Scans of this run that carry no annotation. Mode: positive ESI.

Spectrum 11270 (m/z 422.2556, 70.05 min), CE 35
404.0112,1.000  337.2433,0.851  386.9023,0.625  405.0336,0.461  297.3020,0.444  255.2708,0.381  369.2861,0.282  278.9184,0.267  355.1349,0.265  285.1953,0.199
373.2484,0.195  265.2755,0.176  164.9153,0.167  411.0652,0.139  257.2385,0.130  380.9944,0.124  293.2623,0.118  201.1260,0.117

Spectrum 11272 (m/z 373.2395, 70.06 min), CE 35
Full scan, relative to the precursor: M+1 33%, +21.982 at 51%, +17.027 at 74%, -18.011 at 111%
355.1996,1.000  281.1603,0.254  279.2537,0.169  337.1114,0.123  332.0366,0.078  355.9807,0.069  172.8156,0.068  327.1320,0.067  229.0996,0.051  339.3216,0.037
350.0845,0.037  208.9469,0.037  273.1102,0.036  315.3215,0.034

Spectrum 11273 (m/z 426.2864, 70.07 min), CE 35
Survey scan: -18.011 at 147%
408.2052,1.000  409.3925,0.962  384.9741,0.577  377.9371,0.378  227.1407,0.149  383.2745,0.147  357.1714,0.145  390.9364,0.127  255.1530,0.120  315.3689,0.116
322.1744,0.110  292.2740,0.083  395.0031,0.077  366.3416,0.069  319.3656,0.068  340.1591,0.061  268.2461,0.053  330.3957,0.051

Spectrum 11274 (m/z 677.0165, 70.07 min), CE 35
528.0718,1.000  670.1146,0.984  600.5390,0.895  663.1497,0.812  647.6302,0.742  571.3735,0.525  657.9724,0.513  591.7169,0.469  659.7513,0.432  377.7119,0.405
467.3117,0.397  648.9791,0.387  662.4117,0.383  631.2841,0.371  556.2776,0.218  369.0676,0.199  549.8195,0.197  210.1262,0.175

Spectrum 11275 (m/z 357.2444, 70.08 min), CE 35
339.2173,1.000  315.9060,0.107  321.1312,0.083  245.1214,0.052  263.2346,0.040

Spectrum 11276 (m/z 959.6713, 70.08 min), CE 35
816.2987,1.000

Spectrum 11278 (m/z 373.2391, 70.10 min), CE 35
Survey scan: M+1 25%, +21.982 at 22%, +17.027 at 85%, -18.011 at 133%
355.0802,1.000  337.3162,0.187  281.0398,0.173  257.2957,0.147  332.1144,0.118  168.9566,0.077  138.9189,0.050  327.3256,0.046

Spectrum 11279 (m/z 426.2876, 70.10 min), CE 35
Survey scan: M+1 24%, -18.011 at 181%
409.3326,1.000  296.8153,0.404  372.2361,0.290  234.2865,0.205  237.2057,0.191  408.1912,0.167

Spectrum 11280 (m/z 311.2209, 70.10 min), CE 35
293.1562,1.000  275.0959,0.114  253.1131,0.098  251.2365,0.044  197.2050,0.035

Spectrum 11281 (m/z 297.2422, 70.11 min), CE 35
279.1296,1.000  197.0355,0.063  239.0411,0.057  261.2356,0.045  287.8339,0.041  203.0957,0.033  251.1992,0.032

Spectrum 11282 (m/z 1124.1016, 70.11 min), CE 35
1107.7219,1.000  1104.9052,0.601  614.2590,0.430  554.9382,0.406  679.9692,0.228  351.1453,0.081  1117.3020,0.064

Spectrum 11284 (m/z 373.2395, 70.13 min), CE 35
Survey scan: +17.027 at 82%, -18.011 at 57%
355.2641,1.000  337.3100,0.241  279.2636,0.185  326.9085,0.125  285.1102,0.089  331.3046,0.083  313.0336,0.070  228.9561,0.066  336.3331,0.061  226.1558,0.055
225.1315,0.055  242.1262,0.052  355.9882,0.045  347.2226,0.045  173.0155,0.042  281.2982,0.039  186.9328,0.036  271.2190,0.030

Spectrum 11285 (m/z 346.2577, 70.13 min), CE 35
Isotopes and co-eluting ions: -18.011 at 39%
328.2584,1.000  275.1933,0.972  279.3315,0.424  315.1365,0.333  310.9113,0.333  299.8289,0.271  326.2084,0.263  241.0047,0.208  163.1419,0.190  213.0635,0.185
329.2641,0.171  293.0737,0.162  234.9664,0.151  303.3608,0.147  175.1805,0.140  99.0695,0.138  168.9101,0.125  231.0861,0.118

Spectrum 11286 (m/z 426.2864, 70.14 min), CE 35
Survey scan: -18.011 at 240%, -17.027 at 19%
408.1878,1.000  417.2171,0.841  367.8925,0.348  146.8799,0.255  385.4333,0.165  380.0326,0.129  167.0413,0.050

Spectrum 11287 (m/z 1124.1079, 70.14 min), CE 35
1065.8064,1.000

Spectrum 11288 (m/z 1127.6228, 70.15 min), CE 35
1073.2249,1.000  513.4667,0.564  1113.1504,0.523  908.2522,0.148

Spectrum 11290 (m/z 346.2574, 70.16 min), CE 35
328.2894,1.000  275.2332,0.846  329.0956,0.817  305.1436,0.796  211.1583,0.623  241.0021,0.560  189.1595,0.486  311.2441,0.480  176.7862,0.465  293.2698,0.430
233.0081,0.330  219.8049,0.255  165.1753,0.250  257.1278,0.232  310.2115,0.221  207.2009,0.216  299.9964,0.206  248.9557,0.184

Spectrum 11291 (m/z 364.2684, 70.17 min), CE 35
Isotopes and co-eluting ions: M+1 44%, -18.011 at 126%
277.3030,1.000  354.1693,0.802  328.7968,0.792  287.0887,0.783  345.7909,0.697  306.1235,0.682  295.2512,0.626  199.1138,0.608  151.0213,0.585  114.8572,0.416
319.0021,0.371  262.2863,0.359  147.1264,0.342  311.1925,0.311  323.1597,0.288  155.1111,0.288  125.0736,0.285  333.1490,0.283

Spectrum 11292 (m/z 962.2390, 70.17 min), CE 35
953.8093,1.000  856.5247,0.722  629.0256,0.522

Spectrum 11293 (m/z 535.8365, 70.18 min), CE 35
464.4732,1.000  517.3522,0.584  450.6929,0.457  508.0747,0.327  429.3166,0.246  498.8125,0.221  430.7412,0.214  455.8670,0.209  339.4003,0.182  512.0807,0.080
375.2993,0.061

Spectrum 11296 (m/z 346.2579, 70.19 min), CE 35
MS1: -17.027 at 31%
328.3502,1.000  293.3409,0.784  275.0140,0.778  336.9316,0.397  310.3649,0.397  304.9814,0.331  241.1641,0.309  235.1650,0.303  311.0288,0.276  329.2841,0.261
300.0765,0.246  261.0282,0.238  231.2057,0.237  210.9713,0.228  279.1765,0.203  221.0380,0.194  197.2085,0.178  297.0189,0.174

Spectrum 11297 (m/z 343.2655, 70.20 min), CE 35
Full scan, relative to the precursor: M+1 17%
325.2274,1.000  307.2967,0.035

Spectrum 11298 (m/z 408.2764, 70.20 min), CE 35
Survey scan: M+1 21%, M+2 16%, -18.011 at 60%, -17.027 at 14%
390.3271,1.000  391.4796,0.575  372.8545,0.481  341.3496,0.403  398.7090,0.269  215.1830,0.229  355.3477,0.191  332.0026,0.175  201.0511,0.166  245.0398,0.157
319.0208,0.153  387.6714,0.128  356.9611,0.110  242.8001,0.110  315.2648,0.102  144.9342,0.098  346.9696,0.098  191.1516,0.085

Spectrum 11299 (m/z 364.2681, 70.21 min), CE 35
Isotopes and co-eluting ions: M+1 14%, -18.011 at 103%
346.1761,1.000  328.7941,0.823  323.1152,0.624  358.6893,0.434  350.3766,0.402  315.3849,0.296  152.0015,0.291  347.6801,0.290  313.0860,0.227  249.2420,0.227
227.0966,0.218  108.9340,0.217  146.9493,0.210  304.6666,0.206  253.3028,0.190  293.8417,0.177  327.1643,0.145  235.1262,0.137

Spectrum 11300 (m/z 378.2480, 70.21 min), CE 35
360.2039,1.000  361.0388,0.892  343.0540,0.526  184.9879,0.408  291.1305,0.373  136.9710,0.240  336.8071,0.239  209.9797,0.239  202.9861,0.232  329.2142,0.213
126.9351,0.176  209.2584,0.148  361.8759,0.147  139.1702,0.146  350.2289,0.138  204.9635,0.134  167.1434,0.133  169.1014,0.114

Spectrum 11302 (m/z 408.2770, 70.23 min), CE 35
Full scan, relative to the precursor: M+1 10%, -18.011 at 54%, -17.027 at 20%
257.3130,1.000  391.4615,0.993  362.1671,0.976  341.3916,0.814  359.4085,0.730  242.8060,0.570  226.9419,0.512  364.9640,0.457  385.8566,0.449  298.9296,0.406
278.2903,0.403  199.0554,0.371  337.3989,0.313  372.0779,0.295  334.4022,0.291  285.0257,0.277  312.8717,0.230  202.9739,0.156

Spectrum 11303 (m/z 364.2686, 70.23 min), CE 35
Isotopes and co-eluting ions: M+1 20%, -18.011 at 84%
346.1427,1.000  287.0599,0.498  346.9092,0.341  329.1959,0.263  183.2007,0.259  327.8398,0.198  178.9613,0.154  295.1190,0.143  132.9939,0.142  277.3224,0.138
253.2468,0.108  305.3471,0.098  250.1212,0.097  287.9913,0.090  332.8702,0.084  136.9745,0.074  117.0548,0.071  127.0216,0.069

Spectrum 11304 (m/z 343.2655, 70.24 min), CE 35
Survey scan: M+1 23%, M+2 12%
325.2851,1.000  307.3478,0.034

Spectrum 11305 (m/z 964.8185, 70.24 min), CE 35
955.3500,1.000  371.8210,0.562  312.1199,0.257

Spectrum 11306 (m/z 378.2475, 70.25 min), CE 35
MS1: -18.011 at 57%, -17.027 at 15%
342.8365,1.000  113.0422,0.861  361.3609,0.809  255.0284,0.743  148.9665,0.660  357.6772,0.636  233.2640,0.514  277.3245,0.485  347.2372,0.369  144.8534,0.350
183.0768,0.296  208.9724,0.289  217.0246,0.283  177.0182,0.273  230.9103,0.250  290.1357,0.239  139.0927,0.233  141.1867,0.230

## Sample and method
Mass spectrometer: LTQ-FT (Thermo Fisher Scientific)
Sample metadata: blank injection
Data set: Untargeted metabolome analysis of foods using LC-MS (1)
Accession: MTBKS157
